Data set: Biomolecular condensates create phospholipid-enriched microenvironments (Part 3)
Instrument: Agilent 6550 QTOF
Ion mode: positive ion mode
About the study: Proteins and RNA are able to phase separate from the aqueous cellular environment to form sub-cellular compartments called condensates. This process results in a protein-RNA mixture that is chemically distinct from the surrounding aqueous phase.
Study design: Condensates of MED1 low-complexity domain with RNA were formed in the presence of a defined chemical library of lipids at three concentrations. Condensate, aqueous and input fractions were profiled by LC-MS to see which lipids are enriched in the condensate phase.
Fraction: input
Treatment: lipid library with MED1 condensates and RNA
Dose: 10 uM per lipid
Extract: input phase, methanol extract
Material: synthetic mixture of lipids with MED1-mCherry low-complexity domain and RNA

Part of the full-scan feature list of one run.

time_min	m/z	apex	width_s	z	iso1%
2.00	211.169	1.5e4	33	-	-
2.00	255.124	1.4e4	26	-	-
2.00	372.316	1.3e4	42	-	-
2.00	354.285	1.3e4	41	-	-
2.00	370.333	1.3e4	38	-	-
2.00	353.305	1.2e4	35	-	-
2.00	165.090	1.2e4	32	-	-
2.00	285.134	1.2e4	38	-	-
2.00	179.106	1.2e4	23	-	-
2.00	353.340	1.2e4	39	-	-
2.00	706.452	1.1e4	21	-	-
2.00	427.378	1.1e4	28	-	-
2.00	283.188	1.1e4	17	-	-
2.00	369.301	1.0e4	36	-	-
2.00	254.212	1.0e4	10	-	-
2.00	157.087	9.5e3	18	-	-
2.02	297.278	2.7e4	37	-	-
2.02	89.070	1.7e4	29	-	-
2.02	249.185	1.5e4	36	-	-
2.02	199.096	1.3e4	23	-	-
2.02	186.113	1.0e4	11	-	-
2.03	312.189	3.6e4	43	-	-
2.03	212.164	3.5e4	33	-	-
2.03	301.140	2.2e4	13	-	-
2.03	385.327	9.4e3	26	-	-
2.05	148.060	3.7e4	14	-	-
2.05	383.983	1.6e4	42	-	-
2.05	125.069	1.6e4	14	-	-
2.05	569.435	1.2e4	37	-	-
2.05	383.352	1.2e4	40	-	-
2.05	355.232	1.2e4	28	-	-
2.05	253.068	1.1e4	10	-	-
2.05	332.244	1.0e4	37	-	-
2.05	367.358	1.0e4	35	-	-
2.05	309.093	9.4e3	9	-	-
2.05	684.562	9.3e3	8	-	-
2.05	922.010	8.6e3	32	-	-
2.07	317.057	3.0e4	30	-	-
2.07	250.129	2.2e4	25	-	-
2.07	832.636	1.7e4	17	1	55
